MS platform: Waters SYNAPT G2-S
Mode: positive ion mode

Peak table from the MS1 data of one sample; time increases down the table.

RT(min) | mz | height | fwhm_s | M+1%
8.69 | 440.248 | 1.5e3 | 25 | -
8.75 | 371.131 | 6.2e3 | 21 | -
8.75 | 282.154 | 5.6e3 | 25 | -
8.75 | 407.075 | 5.6e3 | 17 | -
8.75 | 359.263 | 5.3e3 | 17 | -
8.75 | 249.133 | 4.3e3 | 21 | -
8.75 | 551.295 | 3.3e3 | 33 | -
8.75 | 340.223 | 3.2e3 | 16 | -
8.75 | 141.066 | 2.9e3 | 47 | -
8.75 | 309.165 | 2.6e3 | 30 | -
8.75 | 398.171 | 2.3e3 | 21 | -
8.75 | 243.094 | 2.2e3 | 38 | -
8.75 | 225.123 | 2.1e3 | 30 | -
8.75 | 611.183 | 1.9e3 | 72 | -
8.75 | 229.119 | 1.7e3 | 43 | -
8.75 | 153.066 | 1.7e3 | 37 | -
8.84 | 134.081 | 6.8e3 | 17 | -
8.84 | 291.069 | 6.5e3 | 16 | -
8.84 | 453.207 | 4.1e3 | 21 | -
8.84 | 328.222 | 3.7e3 | 21 | -
8.84 | 246.096 | 3.6e3 | 21 | -
8.84 | 482.200 | 2.9e3 | 30 | -
8.84 | 147.113 | 2.8e3 | 30 | -
8.84 | 558.295 | 2.8e3 | 21 | -
8.84 | 140.069 | 2.6e3 | 30 | -
8.84 | 189.134 | 2.5e3 | 54 | -
8.84 | 133.050 | 2.0e3 | 30 | -
8.84 | 259.129 | 1.9e3 | 38 | -
8.84 | 203.150 | 1.6e3 | 33 | -
8.90 | 162.076 | 7.1e3 | 26 | -
8.90 | 518.318 | 6.1e3 | 16 | -
8.90 | 116.070 | 5.7e3 | 21 | -
8.90 | 308.218 | 5.7e3 | 21 | -
8.90 | 506.276 | 4.8e3 | 26 | -
8.90 | 505.773 | 4.6e3 | 30 | -
8.90 | 217.118 | 4.2e3 | 30 | -
8.90 | 567.385 | 4.1e3 | 25 | -
8.90 | 240.232 | 4.1e3 | 38 | -
8.90 | 228.116 | 3.8e3 | 30 | -
8.90 | 242.157 | 3.4e3 | 75 | -
8.90 | 455.283 | 2.4e3 | 51 | -
8.90 | 126.055 | 2.2e3 | 54 | -
8.90 | 268.263 | 2.0e3 | 52 | -
8.90 | 272.106 | 1.9e3 | 52 | -
8.90 | 585.289 | 1.6e3 | 54 | -
8.90 | 224.127 | 1.4e3 | 38 | -
8.96 | 246.110 | 5.4e3 | 17 | -
9.04 | 408.055 | 6.9e3 | 17 | -
9.04 | 282.066 | 6.2e3 | 14 | -
9.04 | 171.022 | 5.9e3 | 14 | -
9.04 | 212.086 | 5.3e3 | 14 | -
9.04 | 369.189 | 5.2e3 | 14 | -
9.04 | 370.099 | 5.0e3 | 25 | -
9.04 | 169.061 | 3.4e3 | 33 | -
9.04 | 435.159 | 2.2e3 | 17 | -
9.04 | 113.108 | 1.9e3 | 26 | -
9.04 | 125.017 | 1.7e3 | 17 | -
9.04 | 181.986 | 1.2e3 | 17 | -
9.10 | 236.079 | 6.8e3 | 26 | -
9.10 | 376.087 | 5.8e3 | 17 | -
9.10 | 328.106 | 1.9e3 | 17 | -
9.10 | 141.012 | 1.9e3 | 17 | -
9.10 | 458.470 | 1.8e3 | 94 | -
9.19 | 239.114 | 4.4e3 | 25 | -
9.19 | 750.404 | 2.6e3 | 22 | -
9.19 | 182.092 | 2.0e3 | 21 | -
9.19 | 220.107 | 1.6e3 | 17 | -
9.19 | 341.017 | 1.2e3 | 30 | -
9.19 | 240.268 | 1.1e3 | 43 | -
9.25 | 731.396 | 5.9e3 | 17 | 125
9.25 | 208.169 | 4.6e3 | 42 | -
9.25 | 310.176 | 2.6e3 | 54 | -
9.25 | 227.133 | 2.5e3 | 33 | -
9.25 | 423.257 | 2.5e3 | 26 | -
9.25 | 138.055 | 2.2e3 | 21 | -
9.25 | 382.178 | 2.1e3 | 21 | -
9.25 | 355.069 | 1.7e3 | 33 | -
9.25 | 281.050 | 1.7e3 | 25 | -
9.25 | 102.055 | 1.6e3 | 21 | -
9.25 | 158.118 | 1.5e3 | 22 | -
9.25 | 230.247 | 1.5e3 | 30 | -
9.25 | 258.278 | 1.4e3 | 26 | -
9.25 | 326.378 | 1.3e3 | 38 | -
9.33 | 183.077 | 6.4e3 | 12 | -
9.33 | 271.127 | 5.3e3 | 16 | -
9.33 | 492.258 | 5.3e3 | 21 | 53
9.33 | 213.123 | 4.7e3 | 21 | -
9.33 | 283.123 | 2.7e3 | 35 | -
9.33 | 369.249 | 2.5e3 | 30 | -
9.33 | 130.086 | 2.2e3 | 21 | -
9.33 | 169.133 | 2.2e3 | 26 | -
9.33 | 201.088 | 1.9e3 | 21 | -
9.33 | 226.180 | 1.7e3 | 30 | -
9.33 | 520.333 | 1.7e3 | 26 | -
9.33 | 752.372 | 1.6e3 | 17 | -
9.33 | 194.154 | 1.6e3 | 30 | -
9.33 | 823.363 | 1.4e3 | 16 | -
9.33 | 209.154 | 1.3e3 | 30 | -
9.33 | 536.161 | 1.3e3 | 26 | -
9.33 | 612.182 | 1.3e3 | 43 | -
9.33 | 348.325 | 1.1e3 | 38 | -
9.33 | 486.501 | 1.0e3 | 38 | -
9.39 | 307.044 | 7.0e3 | 30 | -
9.39 | 367.083 | 3.5e3 | 12 | -
9.39 | 195.994 | 2.1e3 | 21 | -
9.39 | 828.295 | 1.8e3 | 30 | -
9.39 | 514.533 | 1.6e3 | 51 | -
9.39 | 334.338 | 1.0e3 | 35 | -
9.45 | 205.143 | 4.6e3 | 21 | -
9.45 | 241.095 | 3.9e3 | 17 | -
9.45 | 365.157 | 2.5e3 | 26 | -
9.45 | 548.148 | 2.5e3 | 17 | -
9.54 | 526.956 | 6.0e3 | 12 | -
9.54 | 108.011 | 5.5e3 | 21 | -
9.54 | 381.250 | 2.9e3 | 30 | -
9.54 | 705.131 | 1.8e3 | 59 | -
9.54 | 409.181 | 1.4e3 | 21 | -
9.60 | 306.007 | 5.3e3 | 38 | -
9.60 | 395.204 | 4.1e3 | 26 | -
9.60 | 779.147 | 3.1e3 | 17 | -
9.60 | 420.133 | 3.0e3 | 30 | -
9.60 | 112.052 | 1.2e3 | 51 | -
9.68 | 267.110 | 3.8e3 | 68 | -
9.68 | 605.027 | 2.0e3 | 21 | -
9.68 | 160.901 | 1.6e3 | 42 | -
9.74 | 351.068 | 4.5e3 | 17 | -
9.74 | 222.823 | 3.0e3 | 30 | -
9.74 | 249.003 | 2.3e3 | 21 | -
9.74 | 224.821 | 1.7e3 | 26 | -
9.82 | 833.695 | 7.4e3 | 17 | -
9.82 | 655.854 | 7.1e3 | 12 | -
9.82 | 515.862 | 6.2e3 | 12 | -
9.82 | 459.895 | 4.7e3 | 21 | -
9.82 | 737.717 | 3.9e3 | 16 | -
9.82 | 677.673 | 2.5e3 | 17 | 52
9.82 | 822.706 | 2.3e3 | 17 | -
9.89 | 102.091 | 6.4e3 | 26 | -
9.89 | 775.651 | 4.0e3 | 17 | -
9.89 | 820.703 | 3.8e3 | 17 | -
9.89 | 791.686 | 3.7e3 | 17 | -
9.89 | 374.749 | 7.7e2 | 25 | -
9.95 | 568.704 | 7.1e3 | 16 | -
9.95 | 648.651 | 7.0e3 | 21 | -
9.95 | 722.723 | 6.5e3 | 21 | -
9.95 | 628.820 | 6.3e3 | 17 | -
9.95 | 664.681 | 6.2e3 | 25 | -
9.95 | 626.746 | 5.9e3 | 12 | -
9.95 | 192.906 | 5.6e3 | 17 | -
9.95 | 528.768 | 5.4e3 | 12 | -
9.95 | 488.834 | 5.4e3 | 21 | -
9.95 | 430.792 | 4.9e3 | 16 | -
9.95 | 724.722 | 4.3e3 | 12 | -
9.95 | 670.756 | 3.6e3 | 21 | -
9.95 | 747.626 | 3.5e3 | 12 | -
9.95 | 766.657 | 3.0e3 | 16 | -
9.95 | 802.591 | 2.6e3 | 25 | -
9.95 | 796.617 | 2.6e3 | 17 | -
9.95 | 706.615 | 2.5e3 | 25 | -
9.95 | 817.670 | 2.4e3 | 21 | -
9.95 | 706.135 | 1.2e3 | 30 | -
10.03 | 454.697 | 6.3e3 | 38 | -
10.03 | 590.609 | 5.6e3 | 21 | 59
10.03 | 786.562 | 5.5e3 | 21 | -
10.03 | 372.751 | 5.3e3 | 35 | -
10.03 | 788.564 | 4.7e3 | 12 | -
10.03 | 552.672 | 4.5e3 | 35 | -
10.03 | 508.663 | 4.5e3 | 35 | -
10.03 | 470.727 | 4.5e3 | 16 | -
10.03 | 704.615 | 4.2e3 | 35 | -
10.03 | 606.639 | 4.0e3 | 17 | -
10.03 | 688.586 | 2.8e3 | 35 | -
10.03 | 690.584 | 2.8e3 | 30 | -
10.03 | 608.637 | 2.6e3 | 30 | -
10.03 | 246.004 | 2.6e3 | 21 | -
10.03 | 844.526 | 2.1e3 | 25 | -
10.09 | 272.976 | 7.1e3 | 17 | -
10.17 | 288.227 | 5.6e3 | 14 | -
10.17 | 754.780 | 3.4e3 | 26 | -
10.17 | 216.063 | 2.9e3 | 25 | -
10.17 | 780.147 | 2.3e3 | 47 | -
10.17 | 350.083 | 2.1e3 | 30 | -
10.17 | 283.062 | 1.6e3 | 21 | -
10.17 | 164.118 | 1.2e3 | 30 | -
10.23 | 822.338 | 3.0e3 | 25 | -
10.32 | 118.086 | 4.7e3 | 47 | -
10.32 | 241.154 | 4.2e3 | 35 | -
10.32 | 124.087 | 3.7e3 | 38 | -
10.32 | 170.093 | 3.2e3 | 43 | -
10.32 | 307.043 | 3.2e3 | 43 | -
10.32 | 298.186 | 1.7e3 | 33 | -
10.38 | 246.181 | 6.5e3 | 38 | -
10.38 | 208.118 | 3.2e3 | 30 | -
10.38 | 736.301 | 3.1e3 | 21 | -
10.38 | 192.123 | 2.5e3 | 46 | -
10.38 | 248.149 | 2.3e3 | 38 | -
10.38 | 184.090 | 2.2e3 | 42 | -
10.38 | 164.988 | 1.9e3 | 35 | -
10.38 | 823.390 | 1.5e3 | 25 | -
10.38 | 534.292 | 1.3e3 | 26 | -
10.38 | 180.983 | 1.1e3 | 25 | -
